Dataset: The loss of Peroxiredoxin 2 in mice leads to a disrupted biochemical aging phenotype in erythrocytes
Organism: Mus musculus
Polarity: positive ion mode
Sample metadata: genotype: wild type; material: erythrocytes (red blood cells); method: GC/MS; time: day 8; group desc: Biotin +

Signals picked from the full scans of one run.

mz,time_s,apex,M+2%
208.1,199,2.0e5,-
71.0,199,1.1e5,-
186.9,199,7.2e4,-
90.0,199,7.2e4,-
53.1,199,6.1e4,-
196.1,199,1.6e5,11
88.1,199,1.5e5,-
209.1,199,1.0e5,-
101.0,199,7.6e4,-
50.3,199,6.6e4,-
206.4,199,1.9e5,-
169.6,199,6.2e4,-
114.7,199,6.0e4,-
83.6,200,6.0e4,-
267.1,201,6.4e4,-
282.2,201,8.1e4,-
99.2,201,7.8e4,-
103.9,201,8.8e4,-
99.0,201,1.3e5,-
104.2,201,6.8e4,-
187.2,202,1.2e5,-
206.3,202,1.0e5,-
114.7,202,8.9e4,-
52.1,203,2.5e5,-
113.1,203,1.9e5,-
66.9,203,1.9e5,-
133.1,203,1.7e5,-
190.1,203,9.6e4,-
209.1,203,9.2e4,-
129.5,203,6.2e4,-
200.0,203,7.8e4,-
169.4,203,7.5e4,-
50.6,203,7.9e4,-
54.0,204,1.9e5,-
169.9,204,9.9e4,-
85.1,204,1.7e5,-
128.1,204,6.8e4,-
99.0,205,2.0e5,-
51.1,205,9.2e4,-
53.1,205,1.2e5,-
67.1,205,1.0e5,-
140.5,205,9.0e4,-
237.1,205,7.0e4,-
88.0,205,6.9e4,-
221.1,205,6.0e4,-
64.8,205,2.0e5,-
84.1,205,1.6e5,-
141.0,205,1.4e5,-
114.1,205,1.4e5,-
156.4,205,1.1e5,-
96.2,205,8.0e4,-
98.0,205,7.4e4,-
65.6,205,6.8e4,-
126.1,205,6.6e4,-
155.3,205,6.6e4,-
241.0,206,6.8e4,-
190.6,206,6.3e4,-
267.2,206,1.3e5,-
189.6,206,7.8e4,-
129.1,207,1.4e5,-
128.4,207,1.7e5,-
148.3,207,1.4e5,-
205.8,208,7.4e4,-
265.3,208,6.9e4,-
282.1,209,8.2e4,-
98.1,210,1.6e5,-
187.3,210,1.4e5,-
97.4,210,7.9e4,-
79.7,210,2.5e5,-
170.4,210,1.9e5,-
103.1,210,1.8e5,-
84.2,210,1.6e5,-
169.5,210,1.3e5,-
93.1,210,7.7e4,-
128.1,210,7.7e4,-
104.1,210,6.1e4,-
146.1,210,2.5e5,-
132.1,210,2.2e5,-
79.2,210,2.0e5,-
50.5,210,7.8e4,-
186.3,210,7.2e4,-
133.1,211,1.2e5,-
267.1,211,7.2e4,-
238.1,211,6.8e4,-
205.6,211,6.0e4,-
68.1,211,2.5e5,-
67.2,211,1.2e5,-
52.1,211,9.6e4,-
206.4,211,9.7e4,-
111.0,212,7.2e4,-
164.1,212,2.0e5,-
165.1,212,1.6e5,-
161.7,212,6.8e4,-
178.2,213,1.3e5,-
162.2,213,9.4e4,-
78.0,213,1.2e5,-
50.4,213,9.7e4,-
186.2,213,7.3e4,-
63.2,213,1.2e5,-
169.1,213,8.4e4,-
140.4,213,1.4e5,-
154.4,213,6.7e4,-
265.3,213,6.4e4,-
139.8,214,2.1e5,-
155.1,214,1.9e5,-
112.2,214,1.6e5,-
97.1,214,1.3e5,-
127.2,214,1.0e5,-
83.2,214,9.4e4,-
51.2,214,7.9e4,-
82.3,214,6.1e4,-
88.1,214,1.2e5,-
126.0,214,1.2e5,-
96.0,214,1.1e5,-
67.1,214,9.2e4,-
267.1,214,8.8e4,-
132.6,214,7.1e4,-
190.6,215,8.9e4,-
283.2,215,6.4e4,-
170.0,216,7.9e4,-
88.1,216,6.6e4,-
282.2,216,8.8e4,-
66.1,216,1.2e5,-
190.1,216,9.4e4,-
149.1,218,9.1e4,-
105.1,218,2.5e5,-
129.0,218,9.9e4,-
146.3,218,1.4e5,-
67.1,218,1.0e5,-
76.1,219,1.9e5,-
57.2,219,2.4e5,-
145.2,219,1.4e5,-
85.1,219,1.0e5,-
70.6,219,1.0e5,-
70.0,220,2.3e5,-
56.1,220,2.2e5,-
99.9,220,1.7e5,-
54.1,220,7.4e4,-
51.1,220,8.6e4,-
100.1,220,1.5e5,-
128.5,220,1.3e5,-
173.3,220,1.1e5,-
101.2,220,6.1e4,-
189.3,221,1.6e5,-
85.5,221,1.4e5,-
128.9,221,1.3e5,-
102.1,221,1.1e5,-
127.9,221,1.0e5,-
156.2,221,9.8e4,-
115.1,221,7.9e4,-
157.2,221,9.1e4,-
265.1,222,2.2e5,-
105.1,222,1.6e5,-
103.0,222,9.7e4,-
119.2,222,8.7e4,-
250.9,222,7.4e4,-
193.1,222,2.0e5,-
249.1,222,1.2e5,-
279.0,222,1.1e5,-
194.2,222,1.0e5,-
266.1,222,8.4e4,-
85.1,222,1.2e5,-
267.1,222,7.5e4,-
104.2,222,6.6e4,-
67.1,223,6.3e4,-
206.2,223,2.1e5,-
115.0,223,1.9e5,-
219.1,223,1.5e5,-
83.0,223,1.3e5,-
176.1,223,1.1e5,-
209.1,223,1.1e5,-
177.1,223,8.9e4,-
204.2,223,7.5e4,-
68.2,223,6.2e4,-
53.3,223,6.1e4,-
190.1,223,2.2e5,-
208.1,223,2.0e5,-
148.2,223,2.0e5,-
132.2,223,2.0e5,-
174.2,223,1.6e5,-
117.1,223,1.4e5,-
87.0,223,1.4e5,-
187.8,223,1.3e5,-
203.8,223,1.1e5,-
71.0,223,9.7e4,-
149.1,223,8.9e4,-
260.9,223,6.6e4,-
95.9,224,6.4e4,-
100.1,225,1.1e5,-
120.3,225,8.4e4,-
79.0,226,7.7e4,-
126.0,226,1.2e5,-
267.0,226,8.1e4,-
145.5,226,6.6e4,-
51.1,226,6.9e4,-
105.1,227,1.5e5,-
103.1,227,8.1e4,-
125.7,227,6.4e4,-
193.3,227,7.4e4,-
91.0,227,6.4e4,-
78.4,227,9.8e4,-
283.2,228,9.0e4,-
99.6,228,6.7e4,-
170.0,228,8.3e4,-
126.1,229,7.7e4,-
149.2,229,8.1e4,-
205.5,229,6.6e4,-
131.0,230,1.2e5,-
145.4,230,6.2e4,-
280.7,230,1.3e5,-
116.2,230,8.5e4,-
158.2,230,6.9e4,-
133.3,230,9.5e4,-
187.6,230,6.9e4,-
119.5,231,7.7e4,-
84.2,231,6.4e4,-
206.1,231,8.5e4,-
146.5,232,1.2e5,-
142.2,232,9.7e4,-
143.1,232,7.0e4,-
55.1,233,2.3e5,-
182.4,233,1.7e5,-
113.1,233,1.5e5,-
83.9,233,1.4e5,-
99.3,233,1.4e5,-
125.1,233,1.3e5,-
51.0,233,1.1e5,-
154.1,233,9.5e4,-
52.1,233,8.6e4,-
168.2,233,7.7e4,-
53.2,233,7.6e4,-
68.1,233,1.6e5,-
97.0,233,1.2e5,-
106.1,233,1.0e5,-
96.0,233,8.6e4,-
149.0,233,8.0e4,-
50.3,233,6.1e4,-
51.3,234,7.0e4,-
120.6,234,6.2e4,-
190.5,234,6.7e4,-
265.1,234,6.4e4,-
103.1,234,6.2e4,-
120.1,234,2.3e5,-
280.3,234,1.1e5,-
249.1,234,6.8e4,-
282.1,235,1.2e5,-
119.1,235,8.0e4,-
206.5,235,1.2e5,-
170.2,235,8.0e4,-
133.1,236,1.0e5,-
209.2,236,9.0e4,-
206.0,236,8.6e4,-
145.8,236,6.0e4,-
193.1,237,9.7e4,-
63.1,237,6.2e4,-
143.2,238,1.0e5,-
172.2,238,7.7e4,-
101.2,238,7.5e4,-
61.1,238,6.6e4,-
71.4,238,9.5e4,-
221.2,238,7.5e4,-
52.1,238,7.3e4,-
189.1,238,6.2e4,-
146.2,239,7.0e4,-
283.2,239,6.0e4,-
209.3,240,6.6e4,-
208.1,240,1.4e5,-
133.2,240,7.8e4,-
209.0,241,1.2e5,-
74.3,241,1.1e5,-
112.1,242,7.2e4,-
70.2,242,1.9e5,-
55.1,242,1.7e5,-
124.3,242,1.6e5,-
125.5,242,1.5e5,-
96.2,242,1.4e5,-
68.1,242,9.5e4,-
67.1,242,7.2e4,-
110.2,242,6.2e4,-
70.0,242,2.4e5,-
98.1,242,2.0e5,-
85.1,242,1.3e5,-
54.1,242,1.2e5,-
57.2,242,1.2e5,-
84.1,242,1.0e5,-
113.2,242,9.6e4,-
140.1,242,7.5e4,-
82.0,242,6.4e4,-
140.6,242,6.0e4,-
206.5,243,1.4e5,-
170.1,243,7.9e4,-
248.1,244,2.0e5,-
249.2,244,6.3e4,-
52.2,245,6.3e4,-
177.4,245,7.2e4,-
119.3,245,6.6e4,-
265.1,245,2.2e5,-
120.1,245,1.7e5,-
99.2,245,1.4e5,-
196.1,245,1.3e5,-
177.1,245,1.0e5,-
171.2,245,8.8e4,-
105.0,245,7.9e4,-
204.5,245,7.1e4,-
114.1,245,6.4e4,-
259.5,245,6.0e4,-
178.2,245,2.6e5,-
137.1,245,2.5e5,12
86.1,245,2.0e5,-
70.0,245,1.9e5,-
189.2,245,1.8e5,-
205.2,245,1.7e5,-
316.2,245,1.7e5,-
116.0,245,1.6e5,-
118.9,245,1.6e5,-
87.1,245,1.6e5,-
143.9,245,1.5e5,-
134.1,245,1.4e5,-
143.0,245,1.3e5,-
61.1,245,1.2e5,-
160.0,245,1.1e5,-
159.1,245,1.1e5,-
129.3,245,9.9e4,-
250.2,245,9.1e4,-
155.1,245,8.6e4,-
122.1,245,8.0e4,-
161.0,245,7.7e4,-
55.1,245,7.5e4,-
157.0,245,7.3e4,-
98.7,245,6.8e4,-
141.3,245,6.6e4,-
60.1,245,6.6e4,-
96.2,245,6.4e4,-
246.2,245,6.4e4,-
84.2,245,6.2e4,-
130.3,246,2.2e5,-
103.1,246,1.7e5,-
63.1,246,1.3e5,-
260.8,246,1.3e5,-
57.1,246,1.2e5,-
190.1,246,1.1e5,-
193.1,246,1.1e5,-
121.1,246,1.1e5,-
220.2,246,1.1e5,-
66.0,246,9.9e4,-
118.0,246,8.4e4,-
89.1,246,7.6e4,-
85.0,246,7.2e4,-
51.0,246,6.2e4,-
56.1,247,1.4e5,-
71.4,248,7.4e4,-
145.7,248,6.9e4,-
65.9,248,6.7e4,-
67.3,248,6.5e4,-
282.1,249,7.4e4,-
295.1,250,2.5e5,-
206.4,250,1.5e5,-
191.1,250,1.4e5,-
193.0,250,8.3e4,-
205.3,250,7.0e4,-
209.0,250,1.5e5,11
204.6,250,7.1e4,-
51.0,250,6.7e4,-
189.2,250,6.1e4,-
145.7,251,6.5e4,-
132.8,251,6.0e4,-
105.2,252,7.5e4,-
116.2,252,6.9e4,-
318.1,252,1.9e5,-
317.3,252,6.6e4,-
225.2,252,1.1e5,-
151.2,252,6.8e4,-
187.8,253,1.2e5,-
58.1,253,1.1e5,-
56.1,253,1.1e5,-
174.3,253,7.4e4,-
100.3,253,6.4e4,-
115.0,253,6.3e4,-
85.3,254,2.0e5,-
131.1,254,1.1e5,-
100.0,254,8.5e4,-
57.1,254,7.3e4,-
267.1,254,7.2e4,-
206.3,255,8.1e4,-
187.1,255,7.9e4,-
78.1,255,6.8e4,-
170.1,255,6.8e4,-
149.1,256,6.9e4,-
117.1,257,7.3e4,-
281.2,257,1.6e5,-
133.1,257,1.2e5,-
120.2,258,6.7e4,-
206.7,258,2.2e5,-
280.9,258,1.3e5,-
57.2,258,1.3e5,-
116.1,258,7.0e4,-
85.3,258,6.3e4,-
84.1,259,8.9e4,-
267.2,259,6.0e4,-
205.3,259,6.4e4,-
